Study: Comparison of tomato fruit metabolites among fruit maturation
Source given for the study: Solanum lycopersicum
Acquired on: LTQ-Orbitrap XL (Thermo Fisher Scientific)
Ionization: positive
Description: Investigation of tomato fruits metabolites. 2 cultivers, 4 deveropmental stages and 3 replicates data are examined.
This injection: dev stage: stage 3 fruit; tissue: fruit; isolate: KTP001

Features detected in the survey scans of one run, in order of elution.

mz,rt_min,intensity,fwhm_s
578.021,2.53,4.2e4,10
327.031,2.55,8.2e4,8
153.041,2.55,7.3e4,23
578.167,2.55,6.5e4,11
198.479,2.55,4.7e4,14
578.296,2.55,4.6e4,15
369.322,2.55,3.5e4,15
385.085,2.55,3.5e4,14
578.285,2.55,3.4e4,15
327.026,2.57,1.3e5,16
508.202,2.57,5.7e4,13
166.335,2.57,5.5e4,14
450.162,2.57,4.8e4,15
190.028,2.57,4.7e4,23
578.219,2.57,4.5e4,28
198.476,2.57,4.5e4,9
190.095,2.57,3.6e4,23
166.092,2.59,2.7e5,16
120.083,2.59,2.0e5,14
166.077,2.59,1.8e5,12
166.095,2.59,1.7e5,13
166.098,2.59,1.4e5,8
120.084,2.59,1.1e5,18
120.075,2.59,1.1e5,15
285.083,2.59,9.5e4,18
120.088,2.59,6.8e4,14
120.087,2.59,6.6e4,17
166.122,2.59,5.8e4,14
578.356,2.59,5.3e4,12
570.218,2.59,4.6e4,12
457.086,2.59,4.4e4,12
578.239,2.62,7.2e4,15
327.037,2.64,9.3e4,19
166.106,2.64,9.3e4,9
578.232,2.64,5.0e4,8
578.137,2.64,4.8e4,13
209.092,2.64,4.5e4,19
577.987,2.64,4.2e4,28
138.091,2.66,7.4e4,17
190.051,2.66,5.2e4,25
255.063,2.66,5.1e4,19
328.139,2.66,4.7e4,17
199.275,2.68,8.0e4,8
192.066,2.68,4.5e4,18
327.046,2.70,7.4e4,25
810.415,2.70,6.9e4,11
192.102,2.70,4.8e4,11
181.086,2.72,7.2e4,15
175.024,2.72,5.0e4,40
234.134,2.75,1.7e5,15
578.038,2.75,3.9e4,13
262.165,2.77,1.5e5,13
193.034,2.77,8.5e4,47
577.940,2.77,4.6e4,13
327.052,2.77,4.1e4,15
577.970,2.77,4.0e4,26
125.060,2.77,3.8e4,127
163.075,2.79,3.8e4,17
342.141,2.84,1.5e5,19
577.885,2.84,3.5e4,10
210.061,2.90,1.1e5,44
233.024,2.90,3.4e4,35
143.070,2.90,3.4e4,181
171.102,2.92,8.4e4,186
151.039,2.92,4.8e4,15
298.115,2.92,4.6e4,11
113.060,2.95,1.4e5,25
310.150,2.95,9.7e4,21
578.136,2.95,3.6e4,21
169.086,2.98,1.7e5,682
131.070,2.98,6.2e4,27
251.139,2.98,4.2e4,16
578.256,2.98,4.0e4,19
179.107,2.98,3.8e4,29
578.125,2.98,3.4e4,36
578.330,2.98,3.4e4,6
327.040,3.00,4.5e4,16
578.199,3.00,4.0e4,23
578.274,3.00,3.5e4,14
111.080,3.06,5.6e4,172
141.959,3.09,1.8e5,372
327.032,3.09,6.7e4,27
380.149,3.11,2.1e5,21
185.165,3.11,3.6e4,13
139.075,3.14,5.6e4,58
139.531,3.14,4.7e4,17
141.091,3.17,8.6e4,426
221.092,3.20,6.3e4,22
100.076,3.20,3.8e4,70
220.060,3.20,3.5e4,39
138.055,3.22,1.6e5,31
134.987,3.22,8.0e4,137
146.118,3.22,5.7e4,15
237.087,3.22,5.0e4,30
577.963,3.22,4.5e4,9
300.108,3.22,3.9e4,21
235.184,3.22,3.8e4,12
153.127,3.25,7.8e4,146
177.034,3.25,6.3e4,148
578.263,3.25,4.0e4,18
100.112,3.25,3.9e4,20
324.129,3.28,5.1e4,28
578.155,3.31,4.9e4,12
158.081,3.37,4.7e4,17
199.277,3.39,8.0e4,37
158.118,3.39,7.5e4,20
167.013,3.39,4.2e4,134
107.070,3.39,3.8e4,38
204.123,3.45,4.3e4,86
227.103,3.53,3.9e4,25
221.121,3.56,8.7e4,23
578.342,3.56,4.4e4,16
359.104,3.59,1.5e5,30
327.071,3.61,5.2e4,17
578.017,3.61,4.3e4,23
125.096,3.64,3.8e4,34
181.122,3.67,5.0e4,111
106.992,3.67,4.1e4,100
578.072,3.67,3.8e4,17
125.986,3.70,1.4e5,170
187.097,3.70,8.2e4,186
199.274,3.70,7.9e4,19
327.055,3.72,7.2e4,12
584.218,3.76,4.4e4,19
103.112,3.79,2.0e5,250
578.250,3.81,3.6e4,14
311.124,3.84,3.6e4,21
578.262,3.90,4.5e4,12
181.086,3.90,4.4e4,32
132.004,3.90,4.2e4,94
327.034,3.96,5.2e4,16
199.280,3.99,7.0e4,21
327.041,3.99,5.7e4,21
280.048,4.05,5.1e4,20
199.283,4.14,7.4e4,18
578.047,4.14,4.2e4,27
578.015,4.14,3.8e4,11
327.052,4.17,6.2e4,18
129.055,4.17,6.1e4,42
179.070,4.17,4.7e4,179
577.966,4.17,3.5e4,22
129.127,4.20,6.1e4,194
577.977,4.20,4.9e4,9
327.047,4.26,6.3e4,9
577.801,4.26,5.2e4,13
137.096,4.33,4.1e4,39
187.126,4.36,5.2e4,184
327.065,4.39,5.3e4,7
578.067,4.39,4.2e4,7
578.090,4.39,3.7e4,17
578.149,4.39,3.5e4,7
578.333,4.45,4.3e4,11
578.210,4.48,3.7e4,9
327.072,4.51,6.1e4,17
436.342,4.54,4.6e4,143
232.154,4.57,4.6e4,142
109.101,4.57,4.5e4,173
239.139,4.64,7.6e4,19
318.155,4.67,7.3e4,22
249.153,4.67,3.6e4,31
113.133,4.73,1.3e5,184
577.990,4.73,5.2e4,17
248.149,4.76,2.9e5,30
578.111,4.76,4.1e4,22
262.128,4.79,1.2e5,26
199.283,4.79,6.2e4,9
577.954,4.79,3.6e4,15
578.053,4.82,4.5e4,13
199.277,4.82,3.5e4,15
631.198,4.85,1.5e5,19
469.145,4.85,8.0e4,17
135.102,4.88,1.2e5,17
109.065,4.88,4.8e4,192
235.184,4.91,5.2e4,11
119.107,4.91,3.9e4,68
235.176,4.91,3.8e4,17
578.165,4.94,4.7e4,11
327.055,4.98,5.7e4,15
236.059,5.01,1.2e5,22
578.078,5.01,3.8e4,50
204.087,5.04,2.3e5,26
186.076,5.04,7.2e4,24
327.063,5.04,4.6e4,13
158.081,5.07,8.4e4,28
327.072,5.07,4.3e4,17
360.132,5.07,4.1e4,16
577.828,5.10,3.8e4,22
301.092,5.10,3.7e4,20
577.924,5.10,3.5e4,22
332.134,5.16,1.3e5,29
176.107,5.19,5.2e4,16
327.060,5.22,6.3e4,20
578.043,5.28,4.2e4,24
578.005,5.28,4.0e4,11
128.071,5.33,1.0e5,115
177.034,5.33,5.1e4,37
152.071,5.33,4.2e4,12
115.075,5.39,6.0e4,244
163.039,5.42,5.5e4,17
578.147,5.42,4.2e4,16
